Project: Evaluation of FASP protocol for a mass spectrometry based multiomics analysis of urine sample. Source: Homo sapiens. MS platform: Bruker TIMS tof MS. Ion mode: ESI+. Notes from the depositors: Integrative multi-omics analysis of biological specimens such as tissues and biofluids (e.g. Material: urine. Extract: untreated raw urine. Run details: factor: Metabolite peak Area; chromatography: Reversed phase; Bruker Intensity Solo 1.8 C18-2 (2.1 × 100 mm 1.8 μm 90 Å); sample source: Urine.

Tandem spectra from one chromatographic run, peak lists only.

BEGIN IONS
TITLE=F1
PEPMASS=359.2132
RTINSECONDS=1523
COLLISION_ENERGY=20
227.948 100
209.091 81
209.936 71
359.208 55
51.939 50
105.968 21
134.898 21
137.049 21
155.878 21
163.925 21
END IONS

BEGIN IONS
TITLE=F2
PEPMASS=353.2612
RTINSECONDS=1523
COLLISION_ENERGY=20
44.013 100
132.890 97
73.026 66
57.070 64
91.055 63
49.017 13
67.976 13
112.130 13
155.988 13
166.833 13
END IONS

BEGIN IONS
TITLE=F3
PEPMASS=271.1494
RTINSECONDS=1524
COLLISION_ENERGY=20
133.098 100
168.942 95
176.975 69
157.900 56
210.943 44
43.017 32
133.112 17
95.009 15
127.842 15
186.990 15
END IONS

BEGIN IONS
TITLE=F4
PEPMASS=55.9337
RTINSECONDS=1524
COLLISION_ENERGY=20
55.933 100
41.010 15
END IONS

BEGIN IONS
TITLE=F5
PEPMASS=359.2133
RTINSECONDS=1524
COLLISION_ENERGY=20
97.101 100
359.218 81
238.987 54
245.955 47
299.155 46
304.951 46
167.983 44
225.806 38
129.057 13
177.205 13
END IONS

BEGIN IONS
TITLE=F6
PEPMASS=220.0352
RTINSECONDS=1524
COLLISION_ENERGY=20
68.982 100
72.939 90
118.941 60
116.961 59
165.068 51
56.942 44
124.092 16
120.008 14
160.082 14
185.001 14
END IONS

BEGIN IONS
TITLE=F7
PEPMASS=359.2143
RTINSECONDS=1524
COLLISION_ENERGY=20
57.031 100
71.084 79
81.026 66
230.995 51
245.953 50
192.908 47
149.906 40
45.932 13
58.076 13
58.915 13
END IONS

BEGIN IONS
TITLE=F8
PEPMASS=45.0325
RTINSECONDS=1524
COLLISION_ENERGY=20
40.589 100
40.594 100
END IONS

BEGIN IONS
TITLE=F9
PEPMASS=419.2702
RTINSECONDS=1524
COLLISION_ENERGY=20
419.270 100
221.886 20
41.919 7
90.001 7
148.002 7
151.146 7
154.848 7
186.136 7
197.820 7
208.088 7
END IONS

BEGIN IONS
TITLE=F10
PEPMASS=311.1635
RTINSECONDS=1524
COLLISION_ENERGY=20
57.081 100
61.038 98
286.966 83
173.984 38
63.172 21
46.155 19
47.087 19
55.088 19
57.272 19
68.639 19
END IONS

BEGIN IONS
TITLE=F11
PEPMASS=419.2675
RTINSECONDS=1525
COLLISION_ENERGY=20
419.270 100
357.921 37
79.093 8
98.948 8
154.904 8
160.906 8
165.088 8
212.799 8
230.060 8
269.008 8
END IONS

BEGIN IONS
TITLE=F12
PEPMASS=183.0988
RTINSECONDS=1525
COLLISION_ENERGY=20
60.050 100
80.114 100
82.909 100
122.130 100
END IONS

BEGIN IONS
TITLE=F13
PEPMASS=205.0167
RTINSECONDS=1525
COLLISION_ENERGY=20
43.019 100
70.886 15
158.179 15
191.079 15
END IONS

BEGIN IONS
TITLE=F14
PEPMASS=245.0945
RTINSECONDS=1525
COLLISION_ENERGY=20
58.063 100
118.972 61
83.016 59
74.950 45
82.075 18
177.084 18
189.116 18
209.164 18
234.737 18
237.912 18
END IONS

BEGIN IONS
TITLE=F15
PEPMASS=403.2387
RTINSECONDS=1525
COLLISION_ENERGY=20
403.239 100
56.963 73
162.048 60
324.260 39
227.929 34
227.877 26
57.018 11
66.923 11
102.122 11
114.858 11
END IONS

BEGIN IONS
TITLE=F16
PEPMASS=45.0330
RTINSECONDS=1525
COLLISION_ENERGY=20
44.126 100
END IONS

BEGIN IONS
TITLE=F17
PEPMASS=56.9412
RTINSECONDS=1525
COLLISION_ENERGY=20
56.940 100
41.065 26
END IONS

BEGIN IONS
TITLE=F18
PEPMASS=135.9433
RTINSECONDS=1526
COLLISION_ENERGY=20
56.963 100
46.866 38
41.138 19
43.692 19
47.151 19
53.040 19
60.548 19
65.165 19
68.537 19
70.125 19
END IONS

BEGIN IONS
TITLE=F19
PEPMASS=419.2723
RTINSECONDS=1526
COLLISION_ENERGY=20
419.273 100
312.298 53
312.865 44
400.159 23
375.962 15
46.908 14
52.072 14
68.907 14
70.099 14
90.037 14
END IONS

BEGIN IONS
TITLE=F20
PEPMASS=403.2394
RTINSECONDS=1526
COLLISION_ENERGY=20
314.931 100
80.946 87
208.086 75
318.781 70
206.068 68
290.829 49
403.238 47
117.012 17
149.105 17
160.996 17
END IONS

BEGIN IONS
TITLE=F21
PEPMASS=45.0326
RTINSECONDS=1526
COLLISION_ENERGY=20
42.633 100
END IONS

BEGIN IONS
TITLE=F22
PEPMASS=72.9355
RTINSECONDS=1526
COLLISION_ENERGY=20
47.140 100
51.276 100
51.673 100
53.423 100
63.249 100
END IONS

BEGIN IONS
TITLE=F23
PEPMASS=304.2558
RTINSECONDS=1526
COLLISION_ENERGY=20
175.142 100
61.040 62
247.109 58
156.890 56
132.961 53
229.212 48
158.979 44
209.938 15
82.018 14
84.910 14
END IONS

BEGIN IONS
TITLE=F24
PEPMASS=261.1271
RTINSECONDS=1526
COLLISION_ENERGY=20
261.123 100
41.033 9
59.955 8
73.892 8
117.925 8
131.109 8
149.966 8
168.123 8
188.062 8
END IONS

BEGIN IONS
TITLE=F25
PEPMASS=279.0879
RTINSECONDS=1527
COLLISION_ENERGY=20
158.973 100
90.945 99
55.933 70
130.999 69
43.055 62
135.942 57
84.959 49
176.974 42
117.933 41
245.221 41
END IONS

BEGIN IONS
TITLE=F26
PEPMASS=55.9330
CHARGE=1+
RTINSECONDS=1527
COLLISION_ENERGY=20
41.009 100
44.226 100
END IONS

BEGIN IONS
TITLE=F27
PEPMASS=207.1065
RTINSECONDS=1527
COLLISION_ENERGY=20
117.956 100
168.920 91
117.012 26
193.009 26
END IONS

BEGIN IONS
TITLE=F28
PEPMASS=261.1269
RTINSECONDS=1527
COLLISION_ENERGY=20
199.973 100
59.990 92
146.080 75
49.897 18
60.942 18
63.089 18
127.931 18
134.099 18
164.052 18
186.840 18
END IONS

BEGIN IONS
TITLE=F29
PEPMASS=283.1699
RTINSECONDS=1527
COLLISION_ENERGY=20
45.033 100
57.070 39
89.058 24
153.126 23
55.017 22
43.053 17
133.082 15
69.069 11
94.950 6
END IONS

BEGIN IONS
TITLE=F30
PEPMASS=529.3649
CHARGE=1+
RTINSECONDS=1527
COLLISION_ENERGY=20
133.083 100
261.211 74
89.059 53
409.933 29
110.981 12
164.132 12
213.069 12
264.830 12
268.145 12
318.091 12
END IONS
